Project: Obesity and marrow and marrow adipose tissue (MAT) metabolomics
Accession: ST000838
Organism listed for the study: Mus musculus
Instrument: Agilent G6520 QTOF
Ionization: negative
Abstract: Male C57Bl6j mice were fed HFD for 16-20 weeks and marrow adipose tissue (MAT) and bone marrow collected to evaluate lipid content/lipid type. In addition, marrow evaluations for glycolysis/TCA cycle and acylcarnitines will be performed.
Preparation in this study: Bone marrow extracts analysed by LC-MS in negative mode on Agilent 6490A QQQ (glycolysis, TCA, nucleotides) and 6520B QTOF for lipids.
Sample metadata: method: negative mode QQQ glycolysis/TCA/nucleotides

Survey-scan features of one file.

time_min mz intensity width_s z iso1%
28.46 753.382 8.4e2 58 1 56
28.48 664.341 7.6e2 26 - -
28.51 444.977 1.6e3 51 - -
28.51 346.102 7.7e2 7 - -
28.53 341.035 1.6e3 82 - -
28.53 485.265 9.4e2 10 - -
28.53 519.281 8.5e2 15 - -
28.53 545.302 8.5e2 25 - -
28.53 514.293 8.2e2 20 - -
28.56 276.052 1.3e3 29 - -
28.56 134.889 9.9e2 10 - -
28.58 623.324 1.6e3 80 1 54
28.60 473.275 1.5e3 53 - -
28.60 288.069 1.2e3 26 - -
28.60 346.096 1.0e3 9 - -
28.60 605.342 8.2e2 7 1 51
28.61 505.282 1.3e3 44 - -
28.61 474.257 1.1e3 9 - -
28.61 500.272 8.9e2 7 - -
28.61 545.297 8.9e2 35 - -
28.65 402.999 1.6e3 91 - -
28.65 253.014 1.3e3 18 - -
28.65 514.283 7.8e2 18 - -
28.66 331.103 1.7e3 66 - -
28.66 445.242 1.2e3 30 - -
28.66 317.098 1.2e3 11 - -
28.66 329.926 9.3e2 27 - -
28.66 299.822 8.4e2 23 - -
28.69 440.876 9.6e2 40 - -
28.69 500.265 8.0e2 28 - -
28.71 329.096 1.6e3 122 - -
28.71 325.187 1.4e3 38 - -
28.71 180.992 1.2e3 92 - -
28.71 581.359 8.1e2 12 - -
28.73 346.880 1.4e3 187 - -
28.73 673.350 1.2e3 121 - -
28.73 491.272 1.1e3 53 - -
28.73 331.923 1.0e3 78 - -
28.73 460.244 9.5e2 13 - -
28.74 177.043 1.3e3 95 - -
28.74 263.059 9.3e2 25 - -
28.74 432.258 8.8e2 14 - -
28.74 419.221 8.4e2 4 - -
28.76 637.351 1.1e3 52 - -
28.78 270.900 8.5e2 12 - -
28.78 290.070 8.0e2 8 - -
28.78 318.150 7.7e2 37 - -
28.79 212.934 1.6e3 9 - -
28.79 326.024 1.4e3 120 - -
28.81 171.139 9.4e2 17 - -
28.81 318.070 8.4e2 11 - -
28.81 532.316 7.7e2 5 - -
28.83 276.053 1.4e3 34 - -
28.83 504.285 1.3e3 47 - -
28.83 365.896 1.1e3 7 - -
28.83 304.068 1.1e3 6 - -
28.83 275.106 9.6e2 11 - -
28.83 199.808 8.0e2 18 - -
28.83 259.819 7.9e2 40 - -
28.86 546.318 8.9e2 13 - -
28.86 464.276 8.5e2 41 - -
28.88 446.242 1.2e3 21 - -
28.88 459.302 1.0e3 14 - -
28.89 332.137 8.3e2 7 - -
28.91 253.019 1.5e3 8 - -
28.91 288.070 1.4e3 28 - -
28.91 356.996 1.0e3 27 - -
28.91 390.130 9.8e2 27 - -
28.91 191.021 8.3e2 16 - -
28.93 727.364 1.3e3 43 - -
28.93 499.282 1.1e3 27 - -
28.93 291.101 9.8e2 38 - -
28.93 318.064 7.6e2 12 - -
28.94 517.279 1.6e3 11 1 42
28.94 275.109 9.4e2 5 - -
28.94 134.895 9.3e2 9 - -
28.94 477.273 8.5e2 22 - -
28.96 530.319 1.3e3 18 - -
28.98 346.095 1.1e3 29 - -
28.98 605.348 8.6e2 63 - -
28.98 329.928 8.5e2 46 - -
28.99 260.922 1.2e3 58 - -
28.99 528.285 7.7e2 24 - -
29.01 447.275 1.1e3 15 - -
29.01 275.106 9.5e2 13 - -
29.03 212.932 1.4e3 58 - -
29.03 460.234 1.0e3 11 - -
29.03 458.222 9.4e2 7 - -
29.04 531.296 1.2e3 6 - -
29.04 134.892 1.0e3 28 - -
29.04 230.917 7.7e2 46 - -
29.08 449.291 1.0e3 26 - -
29.08 318.074 7.5e2 6 - -
29.09 527.282 1.1e3 67 - -
29.09 431.182 8.9e2 55 - -
29.09 661.368 7.7e2 8 - -
29.11 419.225 9.1e2 9 - -
29.13 699.356 1.2e3 21 1 38
29.13 531.301 1.1e3 11 - -
29.13 475.290 9.4e2 18 - -
29.13 458.230 8.8e2 9 - -
29.13 330.087 8.0e2 43 - -
29.13 514.286 7.8e2 17 - -
29.14 389.124 1.4e3 25 - -
29.14 304.065 1.3e3 95 - -
29.16 253.017 1.3e3 11 - -
29.16 193.056 8.8e2 34 - -
29.18 275.110 1.2e3 17 - -
29.18 545.297 1.0e3 9 - -
29.19 727.363 1.2e3 91 - -
29.19 294.894 9.5e2 19 - -
29.19 544.299 9.0e2 36 - -
29.21 445.235 9.2e2 21 - -
29.21 471.264 8.9e2 10 - -
29.21 434.293 8.1e2 25 - -
29.21 485.261 8.0e2 11 - -
29.23 403.002 1.3e3 13 - -
29.23 531.292 1.2e3 17 - -
29.24 276.055 1.4e3 43 - -
29.26 326.024 1.4e3 31 - -
29.26 134.891 1.1e3 12 - -
29.26 446.240 1.1e3 9 - -
29.26 297.154 9.1e2 37 - -
29.26 418.238 7.8e2 9 - -
29.28 447.270 1.1e3 24 - -
29.31 317.096 1.2e3 39 - -
29.31 490.284 1.2e3 55 - -
29.31 288.072 1.1e3 8 - -
29.31 297.826 1.1e3 36 - -
29.31 221.844 9.0e2 34 - -
29.32 458.225 9.3e2 53 - -
29.34 325.184 1.4e3 22 - -
29.34 227.204 1.3e3 68 - -
29.34 637.346 1.0e3 33 - -
29.34 419.217 9.3e2 31 - -
29.34 432.266 8.1e2 7 - -
29.34 431.184 8.1e2 24 - -
29.36 329.095 1.5e3 123 - -
29.36 390.133 9.9e2 8 - -
29.36 663.355 9.2e2 116 - -
29.36 514.290 7.7e2 8 - -
29.37 281.251 1.2e3 59 - -
29.37 389.120 1.1e3 8 - -
29.37 356.997 9.8e2 19 - -
29.37 275.103 8.7e2 5 - -
29.37 174.061 8.6e2 81 - -
29.37 543.299 8.0e2 16 - -
29.39 473.269 1.3e3 45 - -
29.39 500.270 7.7e2 17 - -
29.41 622.329 1.1e3 48 - -
29.41 390.254 8.2e2 50 - -
29.42 444.976 1.7e3 71 - -
29.42 505.280 1.4e3 60 - -
29.42 671.338 1.2e3 100 - -
29.42 449.288 9.9e2 12 - -
29.42 360.145 8.1e2 30 - -
29.44 341.036 1.3e3 28 - -
29.44 209.066 1.3e3 81 - -
29.44 285.101 9.7e2 35 - -
29.44 445.242 9.7e2 15 - -
29.46 265.150 1.2e3 137 - -
29.46 299.206 7.6e2 33 - -
29.47 253.219 9.2e2 52 - -
29.47 191.021 8.0e2 39 - -
29.51 288.069 1.4e3 147 - -
29.54 389.125 1.2e3 22 - -
29.54 134.894 1.1e3 14 - -
29.54 346.096 7.9e2 18 - -
29.56 263.056 8.7e2 31 - -
29.57 447.276 9.0e2 6 - -
29.59 275.109 1.1e3 23 - -
29.59 460.235 8.9e2 14 - -
29.59 390.128 8.7e2 29 - -
29.61 276.052 1.2e3 19 - -
29.61 416.275 9.6e2 20 - -
29.62 317.095 1.1e3 24 - -
29.62 637.356 1.0e3 6 - -
29.62 504.283 9.4e2 5 - -
29.62 699.362 8.7e2 19 - -
29.62 293.181 8.4e2 43 - -
29.64 444.978 1.5e3 13 - -
29.64 446.239 9.8e2 23 - -
29.64 263.062 8.3e2 5 - -
29.64 532.307 7.9e2 43 - -
29.64 494.972 7.8e2 86 - -
29.66 329.097 1.6e3 10 - -
29.67 326.024 1.3e3 55 - -
29.67 297.155 9.2e2 9 - -
29.67 269.249 8.9e2 64 - -
29.69 388.135 1.6e3 110 - -
29.69 309.105 9.5e2 32 - -
29.69 250.044 8.1e2 12 - -
29.69 253.219 7.8e2 16 - -
29.71 472.254 1.4e3 28 - -
29.71 214.916 8.8e2 29 - -
29.71 519.276 8.2e2 6 - -
29.72 531.297 1.1e3 34 - -
29.72 304.069 1.1e3 11 - -
29.74 331.105 1.4e3 10 - -
29.74 449.292 1.2e3 26 - -
29.76 699.354 9.3e2 8 - -
29.76 291.096 8.9e2 13 - -
29.77 502.267 1.0e3 22 - -
29.79 193.056 1.0e3 51 - -
29.79 447.268 9.7e2 21 - -
29.79 753.380 7.6e2 36 - -
29.81 389.120 1.1e3 13 - -
29.81 291.101 8.8e2 11 - -
29.82 253.019 1.3e3 5 - -
29.82 663.350 8.9e2 12 - -
29.82 491.271 8.7e2 26 - -
29.82 348.884 8.0e2 28 - -
29.84 268.904 1.5e3 44 - -
29.84 390.131 9.3e2 27 - -
29.86 331.100 1.4e3 12 - -
29.86 474.257 8.7e2 12 - -
29.86 460.239 7.6e2 10 - -
29.87 545.301 8.8e2 17 - -
29.87 329.929 8.6e2 37 - -
29.87 527.279 8.4e2 17 - -
29.89 280.987 1.1e3 7 - -
29.89 276.936 8.9e2 6 - -
29.89 346.096 8.3e2 54 - -
29.91 372.139 9.5e2 35 - -
29.92 281.248 9.8e2 29 - -
29.92 171.137 9.5e2 44 - -
29.92 661.373 8.2e2 15 - -
29.95 297.825 9.4e2 46 - -
29.97 531.290 9.4e2 22 - -
29.99 285.102 9.5e2 32 - -
30.00 134.866 8.1e2 21 - -
30.02 331.924 9.2e2 33 - -
30.02 194.909 8.1e2 20 - -
30.02 504.286 7.7e2 15 - -
30.04 486.255 1.2e3 119 - -
30.04 250.045 8.5e2 6 - -
30.04 474.261 7.9e2 5 - -
30.05 253.019 1.4e3 29 - -
30.05 276.053 1.2e3 19 - -
30.05 317.095 9.8e2 23 - -
30.05 673.359 8.0e2 12 - -
30.10 291.099 9.1e2 13 - -
30.14 275.107 1.0e3 20 - -
30.14 270.900 9.0e2 11 - -
30.14 699.363 8.2e2 28 - -
30.15 460.234 7.6e2 23 - -
30.17 241.219 9.3e2 30 - -
30.17 263.061 8.2e2 8 - -
30.19 331.922 1.2e3 79 - -
30.20 473.267 9.6e2 13 - -
30.20 531.296 9.2e2 27 - -
30.20 164.838 8.1e2 24 - -
30.22 502.260 1.1e3 22 - -
30.24 257.928 1.7e3 10 - -
30.24 326.020 1.0e3 11 - -
30.24 250.045 9.2e2 7 - -
30.24 360.146 8.5e2 15 - -
30.25 389.120 1.2e3 14 - -
30.25 390.127 8.0e2 20 - -
30.27 472.246 1.2e3 13 - -
30.27 293.181 8.1e2 34 - -
30.30 504.281 1.0e3 16 - -
30.32 134.893 1.3e3 40 - -
30.34 446.241 9.3e2 41 - -
30.35 529.292 1.6e3 28 - -
30.35 341.033 1.2e3 20 - -
30.37 253.016 1.3e3 8 - -
30.37 249.976 1.2e3 93 - -
30.37 132.869 7.9e2 34 - -
30.39 259.819 8.4e2 124 - -
30.40 325.185 1.4e3 43 - -
30.40 290.907 1.4e3 28 - -
30.42 260.922 1.0e3 105 - -
30.42 447.271 8.9e2 5 - -
30.42 193.058 8.5e2 9 - -
30.44 389.123 1.2e3 71 - -
30.44 473.270 9.3e2 19 - -
30.45 180.992 8.5e2 53 - -
30.47 209.066 1.2e3 64 - -
30.47 280.986 1.1e3 64 - -
30.49 171.139 9.4e2 47 - -
30.50 194.908 8.1e2 9 - -
30.54 472.251 1.1e3 81 - -
30.54 530.304 9.1e2 7 - -
30.57 249.979 1.2e3 16 - -
30.57 156.947 8.9e2 73 - -
30.57 755.372 7.7e2 8 - -
30.57 500.262 7.7e2 27 - -
30.59 504.282 8.6e2 9 - -
30.60 661.373 7.9e2 75 - -
30.62 198.957 1.2e3 155 - -
30.62 195.036 1.2e3 112 - -
30.62 446.237 8.9e2 36 - -
30.63 474.251 9.2e2 20 - -
30.63 447.262 8.2e2 15 - -
30.63 491.275 7.8e2 41 - -
30.65 326.026 1.0e3 6 - -
30.65 291.098 9.9e2 33 - -
30.65 697.354 8.1e2 8 - -
30.67 538.961 1.2e3 150 - -
30.67 253.218 8.6e2 43 - -
30.67 485.269 7.6e2 8 - -
30.68 488.282 1.6e3 20 - -
30.68 515.280 1.3e3 10 - -
30.68 313.913 1.1e3 8 - -
30.68 285.104 9.6e2 11 - -
30.70 290.910 1.6e3 74 - -
30.70 517.280 1.2e3 49 - -
30.70 180.991 1.0e3 95 - -
30.70 250.043 9.7e2 13 - -
30.70 471.257 7.6e2 17 - -
30.72 347.091 1.4e3 79 1 37
30.72 326.024 1.3e3 105 - -
30.72 331.100 1.2e3 25 - -
30.72 458.226 9.3e2 38 - -
30.73 488.277 1.4e3 12 - -
30.73 276.052 1.4e3 60 - -
30.75 304.065 1.1e3 180 - -
30.75 318.150 8.3e2 25 - -
30.77 416.272 8.5e2 26 - -
30.78 275.108 1.1e3 69 - -
30.78 297.032 8.4e2 25 - -
30.80 134.892 1.2e3 7 - -
30.82 241.219 9.3e2 31 - -
30.83 250.982 1.5e3 20 - -
30.83 317.095 8.4e2 27 - -
30.83 531.286 7.9e2 13 - -
30.85 331.097 9.8e2 12 - -
30.85 490.281 8.9e2 20 - -
30.87 194.909 9.7e2 4 - -
30.87 699.362 7.9e2 51 - -
30.88 212.932 1.5e3 102 - -
30.88 250.040 1.2e3 7 - -
30.88 294.891 9.4e2 164 - -
30.88 297.826 9.1e2 81 - -
30.88 134.867 7.6e2 5 - -
30.90 285.099 9.7e2 12 - -
30.92 276.934 1.1e3 62 - -
30.92 446.243 7.8e2 11 - -
30.93 527.279 9.7e2 186 - -
30.95 502.268 9.3e2 5 - -
30.95 530.308 9.2e2 31 - -
30.98 134.895 1.5e3 58 - -
30.98 285.103 1.2e3 63 - -
31.00 257.822 1.6e3 109 - -
31.00 372.138 8.5e2 48 - -
31.00 415.184 8.2e2 12 - -
31.00 419.209 7.6e2 12 - -
31.00 289.102 7.6e2 5 - -
31.02 230.988 1.1e3 153 - -
31.03 194.911 1.2e3 10 - -
31.05 250.983 1.8e3 69 - -
31.05 208.072 1.1e3 11 - -
31.05 309.104 7.6e2 10 - -
31.07 209.067 1.4e3 96 - -
31.07 346.094 8.3e2 34 - -
31.08 341.035 1.4e3 76 - -
31.08 331.104 1.1e3 19 - -
31.08 365.033 8.2e2 32 - -
31.08 480.973 7.6e2 50 - -
31.10 227.203 1.3e3 66 - -
31.10 372.141 7.9e2 50 - -
31.12 299.204 8.2e2 147 - -
31.12 531.294 8.2e2 10 - -
31.13 212.933 1.3e3 15 - -
31.13 317.098 1.0e3 5 - -
31.13 504.281 7.9e2 31 - -
31.15 370.872 1.3e3 82 - -
31.15 276.936 9.8e2 6 - -
31.17 250.039 1.0e3 17 - -
31.18 517.282 1.1e3 32 - -
31.18 331.099 9.7e2 5 - -
31.22 199.807 8.4e2 46 - -
31.22 432.263 8.1e2 10 - -
31.23 488.282 1.6e3 15 - -
31.23 194.909 1.1e3 25 - -
31.23 440.877 9.5e2 52 - -
31.25 517.278 9.5e2 29 - -
31.26 253.021 1.7e3 25 - -
31.26 128.035 8.0e2 65 - -
31.28 515.285 1.3e3 69 - -
31.28 285.049 7.9e2 25 - -
31.28 442.870 7.9e2 123 - -
31.28 293.183 7.7e2 15 - -
31.30 253.018 1.3e3 31 - -
31.30 463.271 1.0e3 66 - -
31.31 458.226 8.6e2 17 - -
31.31 673.356 7.7e2 36 - -
31.33 263.058 1.2e3 31 - -
31.33 331.923 1.1e3 31 - -
31.36 276.935 1.2e3 42 - -
31.36 446.236 8.1e2 11 - -
31.38 444.239 1.0e3 16 - -
31.38 297.032 9.5e2 81 - -
31.38 389.124 9.5e2 56 - -
31.38 516.275 7.7e2 10 - -
31.40 270.900 1.0e3 8 - -
31.40 538.963 8.5e2 42 - -
31.41 171.139 9.9e2 49 - -
31.43 250.979 1.5e3 6 - -
